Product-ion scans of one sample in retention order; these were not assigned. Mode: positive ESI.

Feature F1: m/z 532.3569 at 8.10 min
#mass/charge	relative abundance
80.948	25
85.099	22
87.043	31
89.057	31
93.073	37
115.075	26
125.088	24
133.086	30
144.072	28
175.111	32
177.173	26
188.107	71
193.092	23
194.113	22
215.059	30
232.135	40
254.162	28
257.243	23
261.193	30
279.164	30
282.275	37
292.730	28
305.187	32
313.235	33
419.238	23
446.389	28
474.773	23
477.366	22
502.164	34
521.368	41
529.261	31
529.354	24
529.401	61
529.881	69
530.371	70
532.359	999

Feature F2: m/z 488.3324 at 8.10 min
#mass/charge	relative abundance
83.085	11
89.061	20
99.118	12
108.084	14
117.095	11
124.080	18
133.085	19
134.084	13
144.078	10
166.088	11
177.107	15
205.122	19
209.146	10
232.139	10
233.114	25
235.129	22
236.140	12
261.179	11
267.118	11
297.228	13
315.183	10
351.197	22
351.706	24
397.272	12
433.298	13
444.771	12
447.328	13
477.332	20
477.870	10
485.367	25
486.242	11
486.279	12
486.384	18
488.333	999

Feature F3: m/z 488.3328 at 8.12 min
#mass/charge	relative abundance
123.041	33
133.088	47
141.165	18
151.104	28
166.085	57
171.101	21
179.186	30
184.085	21
189.094	20
191.147	23
199.128	25
212.137	23
233.117	372
234.118	79
235.130	65
252.121	26
253.117	24
254.142	21
265.160	18
307.827	18
311.294	25
349.168	34
358.222	18
363.189	21
401.245	18
451.441	19
467.389	21
478.350	25
485.360	32
486.272	29
486.370	47
486.442	32
488.333	999

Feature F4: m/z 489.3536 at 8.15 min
#mass/charge	relative abundance
81.067	42
87.046	67
109.100	67
115.067	60
121.107	45
123.117	42
151.097	49
155.027	40
159.114	71
178.096	56
189.092	45
197.235	67
199.103	60
203.089	49
205.118	54
209.128	40
215.105	71
233.112	426
234.127	96
235.133	134
235.166	74
238.174	42
251.124	49
285.090	42
296.266	62
339.322	38
346.997	42
358.249	45
389.342	45
411.358	60
411.395	47
451.357	49
473.310	207
486.363	78
487.368	152
489.354	999

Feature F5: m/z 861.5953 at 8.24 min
#mass/charge	relative abundance
81.069	22
108.084	22
109.100	19
184.070	19
199.175	45
210.120	20
211.055	19
221.151	18
224.006	18
227.204	21
267.262	21
271.237	19
278.201	19
361.185	23
409.293	29
431.208	17
447.272	22
452.788	17
478.360	19
495.345	18
505.310	21
533.322	20
558.457	19
569.323	26
591.490	20
670.606	18
689.455	23
693.477	21
805.595	21
843.572	21
857.544	26
857.597	47
858.631	46
859.014	18
859.591	61
861.591	999

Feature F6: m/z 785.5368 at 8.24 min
#mass/charge	relative abundance
89.061	30
100.121	29
117.093	58
127.042	33
145.091	30
147.117	32
175.128	32
180.146	27
187.124	32
199.111	31
211.143	28
215.140	27
271.262	26
275.861	32
311.147	28
311.294	35
312.301	33
323.146	30
421.217	28
421.322	28
427.348	40
445.460	28
476.290	33
517.355	37
517.380	45
603.523	27
644.383	31
765.194	36
768.033	30
776.016	28
781.570	53
782.492	57
782.588	59
783.540	218
783.871	46
785.541	999

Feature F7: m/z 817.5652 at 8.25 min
#mass/charge	relative abundance
125.097	13
142.080	12
151.108	12
184.076	39
199.169	22
200.177	13
227.204	12
235.143	14
239.080	12
285.286	16
288.189	15
317.285	14
357.236	18
383.015	17
425.292	15
441.242	12
482.301	12
491.380	13
493.409	13
537.334	14
563.341	17
605.397	15
645.437	14
704.492	13
733.216	15
742.973	14
813.521	19
813.567	42
814.500	12
814.577	27
815.017	12
815.518	25
815.565	29
815.606	39
815.981	13
817.569	999

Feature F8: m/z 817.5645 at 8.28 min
#mass/charge	relative abundance
199.080	11
209.131	12
227.130	12
241.142	11
243.152	11
251.123	11
305.242	11
307.150	12
343.168	13
360.084	12
385.010	11
395.303	11
407.337	17
411.248	11
445.237	11
460.263	14
463.301	17
500.403	14
543.477	11
553.308	11
563.306	13
607.505	11
617.380	17
628.462	11
629.492	16
657.448	17
781.484	14
813.522	17
813.603	32
814.052	13
814.531	28
814.575	36
814.667	11
815.517	15
815.577	49
817.565	999

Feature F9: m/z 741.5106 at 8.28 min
#mass/charge	relative abundance
135.080	27
141.036	26
157.126	38
171.067	31
174.078	34
183.973	31
229.137	30
263.237	26
273.192	35
301.277	34
313.186	31
316.243	25
335.181	29
430.320	31
443.284	28
443.344	30
453.251	37
456.307	28
531.392	27
533.378	30
552.523	25
571.403	28
571.450	32
577.477	28
584.419	25
705.507	30
723.582	31
737.517	31
737.567	28
738.009	27
738.505	51
738.545	64
738.991	25
739.427	49
739.518	96
741.510	999

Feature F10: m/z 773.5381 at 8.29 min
#mass/charge	relative abundance
81.031	10
109.098	8
117.091	23
175.131	27
199.168	9
215.152	26
233.161	11
244.165	47
265.159	9
273.190	19
302.212	25
351.206	9
351.253	10
438.282	9
447.310	11
521.335	14
563.393	10
571.300	8
573.364	11
604.421	9
615.455	18
619.405	8
621.439	9
678.557	8
728.476	9
756.527	9
769.582	48
770.538	18
771.027	10
771.313	9
771.400	8
771.551	59
773.538	999

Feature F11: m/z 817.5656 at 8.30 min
#mass/charge	relative abundance
97.061	15
177.141	18
184.075	15
217.199	16
239.159	23
263.129	17
266.150	15
270.703	22
311.292	16
344.288	18
345.221	15
347.260	21
362.920	14
403.234	17
457.336	20
461.259	15
487.321	25
502.270	17
505.364	16
617.463	19
638.466	14
649.437	16
652.467	18
673.388	17
751.552	15
777.590	17
796.601	19
813.550	42
813.590	44
813.634	19
814.575	55
815.393	19
815.458	20
815.525	42
815.579	50
817.567	999

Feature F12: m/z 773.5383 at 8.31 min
#mass/charge	relative abundance
115.076	12
117.090	22
157.102	16
173.134	9
175.126	8
195.221	9
215.143	14
216.152	9
227.196	10
228.205	11
233.121	8
244.165	36
253.847	8
273.190	9
331.229	10
371.237	8
517.793	10
545.892	8
613.424	11
669.456	9
675.445	8
715.328	7
717.832	8
739.478	9
754.477	10
764.137	9
769.462	10
769.548	42
770.233	10
770.515	21
770.604	25
770.882	10
771.524	40
771.564	37
773.537	999

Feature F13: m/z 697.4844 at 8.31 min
#mass/charge	relative abundance
91.068	49
119.084	50
121.100	41
163.045	56
177.136	56
189.054	47
197.080	45
205.141	41
207.132	58
239.147	58
245.168	43
263.169	41
273.159	54
281.112	45
283.279	45
314.298	45
318.188	47
319.150	50
321.261	60
341.365	60
382.262	43
412.366	47
445.312	47
469.374	47
532.381	41
533.364	41
545.402	50
573.418	56
669.376	50
677.508	61
693.495	88
694.459	141
694.507	137
695.501	314
695.697	43
697.487	999

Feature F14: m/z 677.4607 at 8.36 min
#mass/charge	relative abundance
121.103	47
139.049	30
164.104	30
179.069	34
181.119	30
185.128	31
187.146	31
197.086	35
217.115	31
227.136	48
241.066	35
318.230	32
319.189	43
330.736	35
353.308	50
400.230	69
409.197	40
419.301	34
437.352	31
500.279	32
533.398	30
543.357	34
551.353	32
555.416	36
571.307	38
630.495	40
657.452	61
667.458	40
673.435	55
673.814	43
674.466	144
674.499	122
675.206	40
675.474	212
675.899	49
677.464	999

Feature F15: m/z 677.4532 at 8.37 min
#mass/charge	relative abundance
95.085	85
124.079	67
125.052	67
125.095	62
141.078	72
160.074	67
185.156	72
189.171	62
198.062	75
209.080	77
227.129	82
227.213	137
263.174	62
267.274	62
293.202	67
307.264	75
360.241	75
393.308	62
417.209	62
419.233	125
421.217	100
421.289	102
422.218	95
489.363	125
500.328	62
506.349	70
525.404	65
589.500	72
627.708	87
647.214	67
664.939	65
674.485	240
675.399	67
675.447	325
675.490	390
677.463	999

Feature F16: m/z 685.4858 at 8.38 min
#mass/charge	relative abundance
83.084	15
125.068	16
137.063	16
179.090	15
191.111	23
207.040	15
207.099	14
226.038	17
233.201	16
244.173	16
245.148	16
285.007	16
292.228	16
299.055	18
305.085	15
309.275	22
329.152	15
359.029	36
371.101	18
372.164	16
391.336	16
400.272	16
407.336	25
429.278	20
430.180	15
513.372	17
540.419	20
594.891	14
612.844	15
635.456	18
674.397	16
681.446	14
682.467	39
682.940	20
683.468	44
685.484	999

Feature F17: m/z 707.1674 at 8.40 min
#mass/charge	relative abundance
89.055	66
149.046	85
163.085	92
167.056	66
167.114	73
177.119	56
181.142	73
199.171	129
217.101	143
225.048	127
227.134	75
227.203	85
228.218	59
266.996	66
301.057	118
310.325	61
312.301	89
340.333	59
341.316	63
355.072	71
356.076	63
357.064	296
359.024	89
371.105	82
372.107	136
373.085	92
385.234	87
403.256	75
404.333	63
445.113	59
468.419	80
688.690	61
703.477	369
704.484	284
705.504	381
707.170	999

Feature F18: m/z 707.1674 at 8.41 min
#mass/charge	relative abundance
123.045	79
142.940	68
155.070	82
171.129	116
181.157	76
187.138	102
227.036	121
237.127	79
249.147	68
250.162	90
281.051	68
282.288	87
285.005	127
291.155	76
299.066	104
341.267	76
357.242	68
371.101	119
372.106	90
380.903	71
411.124	76
429.091	79
447.113	107
472.367	90
474.286	71
549.445	96
591.038	87
619.368	85
691.489	93
703.430	79
703.482	282
703.661	127
704.486	296
705.453	234
705.493	353
707.165	999

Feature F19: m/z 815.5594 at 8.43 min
#mass/charge	relative abundance
117.086	46
125.075	43
166.087	35
184.084	35
189.113	35
233.174	36
269.333	42
290.240	35
293.128	39
311.334	43
315.279	38
340.240	49
349.240	43
407.240	43
413.344	32
441.381	45
487.363	43
494.437	32
502.398	32
531.429	32
532.339	39
563.367	32
565.341	32
572.401	35
636.442	45
647.418	46
672.058	101
810.832	34
811.533	124
811.590	58
812.578	141
813.081	55
813.127	36
813.538	93
813.591	135
815.559	999

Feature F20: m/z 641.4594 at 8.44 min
#mass/charge	relative abundance
98.070	33
125.007	35
155.109	21
169.119	32
170.121	31
207.214	25
211.097	23
235.185	26
242.145	23
268.207	28
279.213	24
284.192	23
301.701	24
313.276	26
339.220	22
339.322	21
340.321	41
340.352	21
360.221	28
371.240	30
400.282	23
403.237	28
411.373	43
414.282	22
425.378	30
442.245	27
455.274	25
499.381	33
553.176	24
558.027	25
581.479	25
638.414	40
638.507	51
638.738	23
639.461	175
641.460	999

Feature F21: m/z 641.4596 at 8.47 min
#mass/charge	relative abundance
97.101	17
110.105	16
159.081	17
165.089	21
173.134	19
177.113	18
199.132	17
207.143	18
211.135	22
212.916	26
221.116	18
239.144	20
249.109	16
263.129	25
273.161	18
276.244	17
311.298	21
361.200	18
424.241	21
427.368	25
429.312	16
441.298	19
445.347	16
453.372	18
465.196	17
589.505	18
603.712	18
621.911	20
635.570	19
638.430	67
639.036	20
639.454	88
639.501	56
639.769	31
639.924	37
641.458	999

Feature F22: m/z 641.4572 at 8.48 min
#mass/charge	relative abundance
146.079	28
160.089	32
173.074	28
184.072	25
185.150	31
227.094	46
233.028	25
233.103	25
245.152	26
251.088	30
258.187	26
265.196	27
267.158	32
275.155	28
301.213	31
303.826	25
339.330	35
350.839	33
357.797	30
426.999	31
472.379	28
481.393	34
484.390	27
485.365	29
493.310	27
504.007	45
567.367	25
571.408	31
607.497	29
609.536	31
624.333	28
625.350	25
639.396	41
639.449	165
639.495	87
641.461	999

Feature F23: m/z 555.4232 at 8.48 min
#mass/charge	relative abundance
124.084	38
128.065	28
133.085	40
153.053	37
168.112	37
177.114	52
221.006	44
222.191	33
249.193	33
251.141	44
260.235	42
280.123	38
283.262	33
314.090	49
348.157	37
353.251	35
371.243	42
403.193	40
415.244	38
443.327	31
455.325	31
495.238	31
495.404	28
507.342	28
519.402	30
539.385	33
539.432	37
552.050	99
552.400	87
552.518	71
552.877	47
553.292	47
553.349	42
553.422	82
553.454	68
555.421	999

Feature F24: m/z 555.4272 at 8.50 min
#mass/charge	relative abundance
95.046	101
124.991	68
137.132	78
141.166	72
151.083	81
155.088	68
163.121	72
177.114	78
183.101	65
221.140	62
233.182	91
245.088	85
257.218	124
277.256	94
286.212	91
287.140	72
299.171	111
303.194	75
312.085	68
313.298	75
333.273	62
379.253	59
385.242	78
432.999	72
439.337	114
503.297	75
535.477	68
548.084	94
552.042	104
552.395	192
552.887	72
553.374	62
553.452	72
553.484	114
553.896	68
555.424	999

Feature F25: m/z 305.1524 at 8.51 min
#mass/charge	relative abundance
149.129	35
181.100	62
183.088	44
223.132	52
279.154	35
286.157	31
303.141	39
305.157	999

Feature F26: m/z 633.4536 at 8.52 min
#mass/charge	relative abundance
101.060	49
119.082	47
129.028	62
168.065	47
174.948	70
175.112	64
195.097	68
201.111	70
201.148	70
209.076	45
211.095	91
212.079	54
213.079	66
214.167	51
225.079	45
236.112	70
259.084	60
271.164	49
301.216	58
317.197	49
327.338	51
340.289	51
341.259	47
349.155	47
372.265	47
412.422	47
415.341	58
415.373	51
435.165	47
445.344	97
512.442	51
539.372	91
630.434	62
631.429	105
631.544	58
633.455	999

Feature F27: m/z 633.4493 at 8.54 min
#mass/charge	relative abundance
98.103	49
119.087	56
127.145	70
134.996	54
173.077	112
193.198	58
201.166	65
209.088	65
211.095	56
211.150	61
213.227	56
249.118	82
275.264	54
282.283	68
301.271	56
318.787	51
333.163	63
335.138	61
359.223	65
371.676	54
376.169	63
397.225	54
407.220	58
437.368	56
445.335	82
447.302	86
467.346	56
477.348	68
503.210	68
531.332	65
595.401	51
615.414	91
630.411	63
630.512	119
631.452	177
633.453	999

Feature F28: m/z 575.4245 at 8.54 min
#mass/charge	relative abundance
85.099	63
109.100	51
171.134	68
175.117	47
183.208	61
187.998	56
197.075	61
225.172	68
227.201	54
241.143	54
263.236	63
277.083	49
281.112	63
296.260	51
304.357	103
317.171	875
318.178	206
319.183	300
320.175	119
331.312	77
343.248	51
343.980	47
349.179	49
362.277	47
376.244	56
377.217	49
397.321	49
401.344	54
424.464	75
529.357	59
572.346	65
572.379	84
572.418	124
573.418	999
573.885	54
575.427	489

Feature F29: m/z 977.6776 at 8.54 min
#mass/charge	relative abundance
141.055	43
179.081	56
227.188	115
228.199	45
275.146	58
287.138	67
290.830	56
303.190	50
391.287	50
443.286	48
455.274	52
483.408	50
494.311	45
499.204	45
591.371	50
651.005	45
691.492	45
761.919	61
778.572	50
786.503	54
806.562	58
825.572	48
837.549	74
851.556	52
857.984	61
920.347	91
960.111	58
962.370	65
973.637	63
973.684	71
973.739	84
974.413	63
974.668	71
974.992	56
975.708	50
977.671	999

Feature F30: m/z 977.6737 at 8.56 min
#mass/charge	relative abundance
83.083	44
172.962	39
207.100	36
227.206	44
228.203	76
237.078	39
259.160	35
295.231	46
321.067	36
334.206	56
357.200	38
361.200	41
464.326	41
485.341	33
503.043	43
527.294	36
613.414	33
635.464	35
643.036	71
650.935	41
685.390	38
686.461	54
733.489	35
750.603	38
777.493	41
866.586	41
881.611	41
941.786	35
973.500	43
973.636	41
973.743	53
974.640	67
974.712	36
975.663	76
975.704	72
977.677	999

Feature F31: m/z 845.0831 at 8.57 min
#mass/charge	relative abundance
109.103	190
117.091	271
133.084	128
149.137	157
161.115	124
183.211	119
184.077	138
197.086	190
213.110	167
215.187	138
254.182	162
265.144	124
283.265	133
294.204	152
310.151	152
331.228	128
407.314	124
457.271	133
481.367	138
505.363	128
540.302	171
585.352	143
699.979	214
778.137	157
829.586	152
840.581	266
841.502	152
841.586	651
841.658	247
842.106	457
842.541	200
842.579	324
842.618	514
842.995	138
843.557	614
845.088	999

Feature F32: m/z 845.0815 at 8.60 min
#mass/charge	relative abundance
99.081	46
121.099	40
133.083	34
147.986	34
159.105	51
213.137	31
215.091	39
224.170	37
239.178	30
251.144	31
288.172	30
303.146	34
308.126	33
311.253	33
325.179	34
331.242	30
372.237	46
381.259	41
383.959	53
504.320	37
505.352	39
513.342	36
548.372	31
668.478	37
689.502	34
692.414	34
765.325	34
777.420	41
794.184	50
809.830	44
841.602	204
841.656	57
842.586	76
842.669	36
843.581	187
845.083	999

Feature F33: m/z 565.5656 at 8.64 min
#mass/charge	relative abundance
117.094	101
135.109	91
151.090	84
153.128	105
166.124	105
186.128	84
215.149	95
227.803	84
239.142	98
247.194	101
251.048	118
273.192	91
281.233	88
281.297	270
282.280	682
283.289	280
299.307	324
302.209	159
309.327	115
310.311	749
311.336	91
327.333	213
328.343	108
338.948	84
372.312	95
390.334	95
408.350	84
452.884	91
457.308	84
505.287	88
562.298	95
562.420	98
563.383	172
563.422	145
563.462	105
565.561	999

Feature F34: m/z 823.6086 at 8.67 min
#mass/charge	relative abundance
97.089	68
101.060	65
108.085	199
115.073	207
117.094	80
146.111	66
175.131	100
176.139	90
199.122	61
199.178	86
207.095	53
226.205	70
227.203	999
228.203	72
233.176	145
259.121	65
269.225	57
285.280	72
291.713	63
307.212	55
310.222	66
318.238	59
328.264	57
339.923	55
425.312	63
523.364	100
523.407	59
573.422	53
653.462	57
721.460	53
778.695	59
819.569	63
820.613	61
821.514	70
821.571	199
821.612	250

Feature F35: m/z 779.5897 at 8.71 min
#mass/charge	relative abundance
125.083	41
162.173	45
173.093	59
199.173	107
207.100	52
207.127	53
227.200	999
227.234	48
228.200	86
228.222	64
244.091	41
253.142	41
255.230	59
279.149	57
305.866	59
306.199	48
311.324	57
331.248	48
345.232	46
360.293	50
371.241	45
376.212	43
419.293	43
433.337	41
477.293	48
497.372	41
511.457	45
726.497	55
748.437	45
776.601	53
777.586	109

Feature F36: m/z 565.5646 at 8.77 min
#mass/charge	relative abundance
87.046	87
145.101	75
166.131	62
178.072	45
184.898	57
221.112	55
237.111	50
281.293	207
282.281	999
283.280	127
284.278	60
288.195	42
293.242	40
299.301	215
300.314	88
309.329	219
310.310	714
311.306	198
312.332	48
327.332	98
328.341	70
563.366	80
563.425	70
565.560	729

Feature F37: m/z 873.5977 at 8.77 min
#mass/charge	relative abundance
80.947	50
96.057	50
101.091	65
123.060	79
153.090	63
233.173	67
327.263	63
331.224	63
337.124	59
347.180	54
384.327	54
395.176	73
419.327	54
457.372	63
569.331	50
615.413	59
703.478	54
707.458	52
707.494	52
741.787	63
751.479	52
771.456	52
786.542	65
806.556	84
838.338	69
841.485	54
868.479	63
869.612	84
869.661	61
869.848	111
870.123	71
870.574	107
870.626	215
871.619	257
872.089	79
873.598	999

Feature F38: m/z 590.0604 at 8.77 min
#mass/charge	relative abundance
99.080	85
109.102	79
128.054	96
133.117	79
156.119	91
158.965	85
167.111	59
211.096	79
214.137	71
223.128	65
233.174	68
244.162	74
282.289	99
290.291	74
307.193	79
308.262	65
309.285	62
358.758	76
363.172	88
407.240	65
411.279	93
411.369	82
420.326	71
423.322	68
437.783	68
506.533	76
558.062	71
569.354	74
587.038	62
587.416	167
587.467	65
587.553	999
587.922	71
588.418	161
588.553	487
590.067	645

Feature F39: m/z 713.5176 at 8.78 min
#mass/charge	relative abundance
108.073	14
115.066	13
184.887	12
218.091	13
227.203	19
228.124	20
228.207	13
245.155	20
256.964	14
270.075	15
273.180	16
315.207	15
323.725	14
331.166	21
347.312	16
353.285	15
414.340	16
429.274	16
513.338	19
538.220	17
543.304	14
544.034	19
590.067	14
631.935	18
664.389	15
686.395	15
695.534	15
698.565	13
710.429	13
710.527	25
710.599	21
711.001	16
711.433	17
711.479	26
711.530	28
713.517	999

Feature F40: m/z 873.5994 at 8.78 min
#mass/charge	relative abundance
133.087	29
166.124	31
173.133	31
193.085	31
208.913	31
231.218	32
259.080	31
383.262	55
421.290	47
435.937	32
452.302	40
496.839	59
532.351	37
589.391	32
594.431	31
619.513	39
633.446	44
644.582	47
701.407	39
703.675	42
705.947	44
714.580	31
740.489	42
757.495	39
765.886	32
779.517	40
794.541	35
870.092	56
870.121	62
870.614	63
871.119	99
871.275	44
871.554	42
871.627	216
872.078	33
873.601	999
